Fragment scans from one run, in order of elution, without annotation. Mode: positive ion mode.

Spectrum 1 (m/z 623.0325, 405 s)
MAJOR (> 25 %): m/z 477.9864 540.0045 558.0167 623.0326
MINOR (≤ 25 %): m/z 269.9226 289.9297 331.9447 351.9538 353.9474 393.9628 413.9702 415.9690 455.9841 457.9799 475.9893 478.9882 541.0057

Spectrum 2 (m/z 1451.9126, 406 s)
MAJOR (> 25 %): m/z 1451.9128
MINOR (≤ 25 %): m/z 223.1513 737.4525 1449.9086

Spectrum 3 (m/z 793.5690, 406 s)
MAJOR (> 25 %): m/z 793.5692

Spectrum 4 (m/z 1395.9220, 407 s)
MAJOR (> 25 %): m/z 1395.9231
MINOR (≤ 25 %): m/z 97.0301 129.0270 135.0889 149.1099 183.1186 223.1514 224.1519 249.1701 263.1856 267.2159 309.1558 319.2479 495.3234 709.4542 710.4611 1112.6912 1169.7224 1391.8906 1392.8944 1393.8986

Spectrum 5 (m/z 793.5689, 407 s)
MAJOR (> 25 %): m/z 793.5692

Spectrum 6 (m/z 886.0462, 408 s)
MAJOR (> 25 %): m/z 96.9963 157.0252 185.0228 223.1513 249.0804
MINOR (≤ 25 %): m/z 101.0280 116.9896 129.0273 131.0068 155.0818 161.0574 183.1167 199.0393 249.1690 545.3608 563.3737 581.3820 595.3986 613.4089 631.4222 663.4489 681.4595

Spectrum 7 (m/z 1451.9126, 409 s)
MAJOR (> 25 %): m/z 1451.9133
MINOR (≤ 25 %): m/z 223.1518 737.4521 738.4494 1167.6840 1447.8795 1448.8798 1449.8894

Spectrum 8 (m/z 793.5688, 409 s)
MAJOR (> 25 %): m/z 793.5693

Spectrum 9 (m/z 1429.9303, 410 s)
MAJOR (> 25 %): m/z 129.0271 223.1513 263.1855 267.2182 319.2536 351.2814 569.3843 679.4424 1425.9160 1426.9156 1427.9158
MINOR (≤ 25 %): m/z 123.0521 183.1139 219.1554 269.1227 295.2147 321.2301 373.2297 405.2913 587.3947 629.4052 647.4158

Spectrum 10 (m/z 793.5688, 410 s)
MAJOR (> 25 %): m/z 793.5688

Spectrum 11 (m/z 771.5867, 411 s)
MAJOR (> 25 %): m/z 115.0819 173.1305
MINOR (≤ 25 %): m/z 59.0121 99.0490 116.0858 117.0620 118.0622 129.0309 147.0917 174.1352 175.1092 231.1770 232.1778 233.1581 289.2227 406.3133 768.5069 769.4440

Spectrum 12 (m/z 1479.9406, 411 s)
MAJOR (> 25 %): m/z 1479.9434
MINOR (≤ 25 %): m/z 495.3233 751.4656 752.4652 1419.9327

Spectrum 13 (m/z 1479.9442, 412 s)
MAJOR (> 25 %): m/z 1479.9441
MINOR (≤ 25 %): m/z 495.3272 751.4651 752.4680 1419.9274 1420.9293

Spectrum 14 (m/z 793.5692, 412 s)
MAJOR (> 25 %): m/z 793.5685

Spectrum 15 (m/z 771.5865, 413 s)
MAJOR (> 25 %): m/z 115.0819 117.0619 173.1297
MINOR (≤ 25 %): m/z 59.0104 97.0700 99.0118 101.0625 115.0474 127.0478 135.0921 137.0296 157.0975 159.1142 174.1373 175.1080 225.1683 231.1788 233.1595 251.1826 347.2633 674.4660 769.5038

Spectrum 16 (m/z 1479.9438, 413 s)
MAJOR (> 25 %): m/z 1479.9457
MINOR (≤ 25 %): m/z 223.1516 263.1901 495.3297 751.4639 752.4550 1419.9135 1420.9196 1475.8596 1476.9056 1477.9137

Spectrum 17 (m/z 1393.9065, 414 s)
MAJOR (> 25 %): m/z 1393.9061
MINOR (≤ 25 %): m/z 223.1516 613.4050 663.4495 709.4543 710.4612 1361.8776 1390.8708 1391.8866

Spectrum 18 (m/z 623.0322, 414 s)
MAJOR (> 25 %): m/z 477.9851 540.0046 558.0146 623.0323
MINOR (≤ 25 %): m/z 289.9313 331.9435 351.9499 353.9469 393.9641 395.9571 413.9706 415.9655 455.9833 457.9783 475.9905 541.0082

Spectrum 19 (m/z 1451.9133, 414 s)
MAJOR (> 25 %): m/z 1451.9117
MINOR (≤ 25 %): m/z 116.9894 123.0497 129.0247 135.0887 157.0244 167.1221 223.1514 263.1859 264.1930 307.2184 341.2480 373.2651 675.4332 693.4607 813.4487 1393.9045 1394.9094 1395.9297 1447.8812 1448.8838 1449.8934

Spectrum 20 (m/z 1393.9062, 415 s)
MAJOR (> 25 %): m/z 1393.9059
MINOR (≤ 25 %): m/z 709.4500 1167.7136 1361.8739 1391.8889

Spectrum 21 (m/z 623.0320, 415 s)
MAJOR (> 25 %): m/z 477.9854 540.0035 623.0314
MINOR (≤ 25 %): m/z 289.9316 290.9136 311.9355 331.9434 351.9496 353.9468 393.9624 413.9705 415.9673 455.9815 457.9778 475.9893 541.0068 558.0142

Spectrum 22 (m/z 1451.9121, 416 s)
MAJOR (> 25 %): m/z 1451.9120
MINOR (≤ 25 %): m/z 185.1310 223.1507 251.1812 267.2145 275.1862 307.2100 321.2317 423.2989 591.4010 613.4086 723.4291 1391.9064 1393.9049 1394.9043 1395.9148 1447.8834 1448.8789 1449.7125 1449.8981

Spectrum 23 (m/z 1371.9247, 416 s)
MAJOR (> 25 %): m/z 223.1516 263.1866
MINOR (≤ 25 %): m/z 125.0685 224.1575 225.1668 249.0971 267.2191 307.2148 351.2785 355.2550 405.2958 567.3671 568.3647 569.3785 585.3801 587.3886 599.3951 601.4103 619.4174 637.4224 1286.8657 1304.8788

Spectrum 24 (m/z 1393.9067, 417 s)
MAJOR (> 25 %): m/z 1393.9053
MINOR (≤ 25 %): m/z 263.1861 495.3234 613.4079 709.4554 1167.7201 1391.8801

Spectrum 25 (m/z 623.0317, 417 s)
MAJOR (> 25 %): m/z 477.9858 540.0038 558.0148 623.0317
MINOR (≤ 25 %): m/z 289.9294 331.9452 351.9492 353.9481 393.9638 413.9711 415.9662 455.9836 457.9772 475.9894 541.0070

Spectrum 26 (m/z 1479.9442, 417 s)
MAJOR (> 25 %): m/z 1479.9408
MINOR (≤ 25 %): m/z 83.0505 96.9976 155.0814 183.1149 184.1210 185.0209 223.1470 249.0914 269.1248 399.2767 751.4763 819.4781 1195.7000 1196.7026 1393.9188 1395.9047 1419.9207 1420.9469 1475.9338 1476.8884 1477.8905

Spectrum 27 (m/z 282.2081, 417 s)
MAJOR (> 25 %): m/z 134.0693 282.2079
MINOR (≤ 25 %): m/z 106.0351 108.0492 135.0725 148.0867 149.0965 170.0735 226.1417 227.1448 267.1821

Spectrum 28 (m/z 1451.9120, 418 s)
MAJOR (> 25 %): m/z 1447.8823 1448.8760 1451.9126
MINOR (≤ 25 %): m/z 97.0331 107.0548 155.0808 163.0875 165.0707 183.1173 185.0253 219.1542 223.1512 249.1729 263.1855 267.2189 269.1237 295.2242 443.3062 457.2694 1393.9376 1394.9077 1449.8939

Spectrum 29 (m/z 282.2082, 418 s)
MAJOR (> 25 %): m/z 134.0695 282.2081
MINOR (≤ 25 %): m/z 106.0342 135.0724 148.0868 149.0949 170.0730 210.1109 211.1167 226.1412 240.2512

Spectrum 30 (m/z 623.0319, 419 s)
MAJOR (> 25 %): m/z 477.9847 540.0040 623.0320
MINOR (≤ 25 %): m/z 289.9299 329.9489 331.9420 351.9500 393.9626 413.9706 415.9659 455.9810 457.9779 475.9903 541.0068 558.0142

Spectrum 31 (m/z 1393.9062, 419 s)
MAJOR (> 25 %): m/z 1393.9031
MINOR (≤ 25 %): m/z 145.0740 185.0228 191.1238 209.1357 223.1514 225.1390 249.0781 249.1698 263.1851 264.1945 267.2171 277.1881 307.2093 317.1598 373.2184 496.2900 609.4246 677.4659 709.4547 1389.8571 1391.8916

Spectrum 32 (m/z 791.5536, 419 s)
MAJOR (> 25 %): m/z 791.5529
MINOR (≤ 25 %): m/z 99.0101 155.0495 184.0494 399.2123 400.2073 597.4434 659.2911 660.2875 788.5503 789.5327

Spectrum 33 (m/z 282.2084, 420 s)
MAJOR (> 25 %): m/z 134.0693 282.2078
MINOR (≤ 25 %): m/z 135.0731 170.0731 210.1080 211.1162 212.1185

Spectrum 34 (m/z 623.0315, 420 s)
MAJOR (> 25 %): m/z 477.9853 540.0037 623.0312
MINOR (≤ 25 %): m/z 289.9293 331.9433 351.9516 393.9633 413.9706 415.9660 455.9831 457.9753 475.9906 541.0076 558.0158

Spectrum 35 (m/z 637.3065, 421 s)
MAJOR (> 25 %): m/z 337.0162 393.0765 525.1783 581.2453
MINOR (≤ 25 %): m/z 93.0392 147.0905 148.0949 169.0621 239.0335 243.1524 304.9035 351.3023 394.0722 469.1102 526.1838 582.2369 634.1537 634.4223 634.9272 635.1412 635.2819 637.3049

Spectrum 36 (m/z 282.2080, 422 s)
MAJOR (> 25 %): m/z 134.0693 282.2078
MINOR (≤ 25 %): m/z 135.0732 170.0729 210.1096 211.1157 212.1229

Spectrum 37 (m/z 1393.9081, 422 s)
MAJOR (> 25 %): m/z 1393.9062
MINOR (≤ 25 %): m/z 96.9966 155.0817 157.0251 177.1066 213.1570 223.1510 249.0793 263.1872 265.1982 267.2222 295.2148 317.1631 319.2455 357.1962 373.2630 473.3539 577.3857 609.4073 659.4489 1390.8811 1391.8920

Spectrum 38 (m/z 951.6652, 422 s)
MAJOR (> 25 %): m/z 951.6653
MINOR (≤ 25 %): m/z 96.9970 157.0205 158.9420 177.0667 249.0799 557.3833 813.4667 949.5376 949.6147

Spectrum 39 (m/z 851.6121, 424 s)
MAJOR (> 25 %): m/z 851.6118
MINOR (≤ 25 %): m/z 96.9951 223.1560 275.1907 307.1790 622.3511 810.3753 849.0021 849.5237 849.5800

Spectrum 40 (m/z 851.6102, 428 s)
MAJOR (> 25 %): m/z 851.6112
MINOR (≤ 25 %): m/z 81.0343 96.9973 155.0833 157.0268 159.0906 223.1512 445.0252 559.1390 560.1322 687.4877 849.5216 849.5760

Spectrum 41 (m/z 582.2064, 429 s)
MAJOR (> 25 %): m/z 149.0197 167.0319 223.0456 281.0368 284.9964 299.0488 300.0493 301.0474 355.0589 356.0610 371.0927 415.0283
MINOR (≤ 25 %): m/z 224.0457 225.0261 282.0385 283.0197 344.9668 357.0578 359.0195 416.0300 417.0248 541.1163

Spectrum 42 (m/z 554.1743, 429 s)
MAJOR (> 25 %): m/z 223.0455 225.0255 284.9964 299.0493 355.0602 356.0608
MINOR (≤ 25 %): m/z 73.0106 207.0132 224.0463 226.0261 266.9846 281.0373 282.0381 285.9969 286.9946 288.0385 297.0692 300.0496 301.0470 357.0592 359.0203 371.0923

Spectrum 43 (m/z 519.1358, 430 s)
MAJOR (> 25 %): m/z 149.0196 167.0322 281.0375 299.0490 300.0499
MINOR (≤ 25 %): m/z 73.0107 147.0399 150.0207 168.0331 221.0661 223.0455 225.0251 239.0782 282.0383 283.0206 301.0477 326.9552 341.0068 344.9669 345.9674 359.0190 415.0303

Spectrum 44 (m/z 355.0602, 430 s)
MAJOR (> 25 %): m/z 73.0105 266.9841 268.9646 284.9957
MINOR (≤ 25 %): m/z 91.0240 250.9519 267.9848 269.9646 270.9616 285.9959 286.9942 303.0082 355.0588

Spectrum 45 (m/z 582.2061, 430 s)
MAJOR (> 25 %): m/z 149.0199 167.0324 223.0455 281.0379 284.9959 299.0489 300.0503 355.0596 356.0608
MINOR (≤ 25 %): m/z 147.0404 225.0254 266.9846 282.0380 301.0457 344.9672 345.9670 357.0582 359.0204 371.0908 415.0300 416.0291 541.1171

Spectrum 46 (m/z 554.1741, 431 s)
MAJOR (> 25 %): m/z 223.0454 225.0254 284.9958 299.0494 355.0602 356.0612
MINOR (≤ 25 %): m/z 73.0107 207.0129 224.0467 226.0259 227.0232 266.9847 281.0379 282.0385 285.9968 286.9940 300.0485 301.0471 357.0585 359.0197 371.0929 372.0934

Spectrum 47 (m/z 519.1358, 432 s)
MAJOR (> 25 %): m/z 149.0196 167.0325 281.0374 299.0491 300.0493
MINOR (≤ 25 %): m/z 73.0105 147.0407 150.0192 221.0662 223.0459 225.0251 239.0776 282.0375 283.0180 301.0462 326.9557 341.0087 344.9669 345.9657 346.9655 359.0191 415.0283

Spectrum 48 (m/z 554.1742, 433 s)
MAJOR (> 25 %): m/z 223.0455 225.0258 284.9958 299.0492 355.0607 356.0616
MINOR (≤ 25 %): m/z 73.0101 207.0125 224.0474 226.0270 266.9845 281.0381 282.0392 285.9966 286.9943 297.0691 300.0491 301.0474 303.0073 357.0585 359.0193 371.0917

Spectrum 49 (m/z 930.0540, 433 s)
MAJOR (> 25 %): m/z 96.9962 157.0256 185.0232 249.0792
MINOR (≤ 25 %): m/z 98.0005 116.9893 129.0281 131.0075 158.0286 161.0563 183.1143 186.0253 199.0386 223.1488 249.1676 250.0840 291.1457 527.3494 559.1326 581.3806 631.4237 681.4526

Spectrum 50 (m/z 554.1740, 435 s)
MAJOR (> 25 %): m/z 223.0454 225.0250 284.9962 299.0494 355.0601 356.0601
MINOR (≤ 25 %): m/z 73.0104 207.0134 224.0456 226.0264 266.9846 267.9835 281.0372 285.9959 286.9940 297.0693 300.0491 301.0469 303.0123 357.0581 359.0183 371.0933

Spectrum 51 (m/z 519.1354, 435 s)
MAJOR (> 25 %): m/z 149.0195 167.0328 281.0374 299.0482
MINOR (≤ 25 %): m/z 73.0103 147.0394 150.0218 221.0671 223.0465 225.0237 239.0776 282.0384 283.0261 300.0504 301.0487 326.9530 344.9673 345.9693 346.9630 359.0203 360.0190 415.0299

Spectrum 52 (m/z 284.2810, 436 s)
MAJOR (> 25 %): m/z 284.2810
MINOR (≤ 25 %): m/z 99.0480 102.0612 107.0561 111.0493 134.0680 135.0728 159.0063 226.0233 240.2520 282.2086

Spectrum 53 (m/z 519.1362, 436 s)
MAJOR (> 25 %): m/z 149.0192 167.0321 281.0357 299.0492
MINOR (≤ 25 %): m/z 73.0108 147.0412 151.0190 221.0657 225.0249 226.0266 239.0775 282.0387 283.0129 300.0482 326.9510 327.9547 344.9682 345.9678 346.9633 359.0167 415.0273 416.0282

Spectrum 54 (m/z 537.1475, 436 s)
MAJOR (> 25 %): m/z 223.0449 225.0249 266.9848 284.9956 299.0489 355.0607 356.0600
MINOR (≤ 25 %): m/z 73.0105 207.0141 224.0480 226.0262 267.9844 281.0369 282.0368 285.9969 286.9958 300.0502 301.0477 357.0567 359.0182 371.0909 535.2670

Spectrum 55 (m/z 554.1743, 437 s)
MAJOR (> 25 %): m/z 223.0461 225.0253 281.0378 284.9974 299.0485 355.0611 356.0616
MINOR (≤ 25 %): m/z 73.0101 207.0140 224.0457 226.0282 266.9851 282.0386 285.9969 286.9953 297.0673 300.0493 301.0462 357.0569 358.0638 371.0940 373.0753

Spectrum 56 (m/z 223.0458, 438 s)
MAJOR (> 25 %): m/z 190.9801 207.0128 208.9920
MINOR (≤ 25 %): m/z 116.9440 159.9247 169.0120 191.9813 208.0116 209.9916 210.9901 211.9883

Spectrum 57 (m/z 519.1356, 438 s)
MAJOR (> 25 %): m/z 147.0413 149.0196 167.0318 281.0400 299.0495 300.0489
MINOR (≤ 25 %): m/z 162.8856 221.0695 222.0654 223.0489 225.0321 226.0241 239.0844 283.0187 301.0463 326.9539 344.9691 345.9683 346.9622 359.0175 415.0318 517.3495

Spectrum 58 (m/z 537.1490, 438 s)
MAJOR (> 25 %): m/z 223.0462 225.0255 284.9963 299.0489 355.0605 356.0604
MINOR (≤ 25 %): m/z 73.0099 167.0324 207.0119 224.0476 226.0244 266.9852 267.9850 281.0372 285.9988 286.9945 300.0511 301.0472 357.0583 359.0204 371.0925 535.2676

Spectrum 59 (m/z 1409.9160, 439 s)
MAJOR (> 25 %): m/z 1409.9170
MINOR (≤ 25 %): m/z 95.0195 111.0123 183.1168 195.1198 197.1133 226.9298 233.0991 263.1825 267.1244 267.2143 295.2237 381.2893 382.2814 519.3623 1127.6906 1187.7987 1407.9010

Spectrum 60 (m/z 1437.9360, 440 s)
MAJOR (> 25 %): m/z 1437.9313
MINOR (≤ 25 %): m/z 140.0389 145.0757 155.0814 157.0273 181.0999 185.0217 223.1515 249.1581 267.2156 279.2160 324.7981 360.7715 381.2919 382.2901 495.3271 663.4337 1434.9009 1435.8943

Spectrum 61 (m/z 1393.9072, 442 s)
MAJOR (> 25 %): m/z 1393.9065
MINOR (≤ 25 %): m/z 157.0227 167.0806 185.0224 201.1107 217.1705 223.1497 226.9327 249.1616 345.1831 645.4266 647.3755 917.0240 1390.9214 1391.8903

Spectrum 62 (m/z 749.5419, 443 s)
MAJOR (> 25 %): m/z 749.5457
MINOR (≤ 25 %): m/z 85.0358 142.9129 284.8145 302.7877 361.2260 384.9558 560.1315 702.9433 746.4631

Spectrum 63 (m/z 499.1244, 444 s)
MAJOR (> 25 %): m/z 499.1245
MINOR (≤ 25 %): m/z 149.0178 158.9407 163.1227 181.0491 184.8699 225.0193 237.0607 238.0620 284.0379 301.0437 342.0134 343.0077 361.0097 497.3511

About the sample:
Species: Rivulariaceae (cyanobacteria)
MS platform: maXis
Preparation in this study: Cyanobacteria extracts and SPE fractions; UltiMate 3000 UPLC, Kinetex 1.7 um C18 column (50x2.1 mm), maXis Impact HD Q-TOF, ESI.
Method: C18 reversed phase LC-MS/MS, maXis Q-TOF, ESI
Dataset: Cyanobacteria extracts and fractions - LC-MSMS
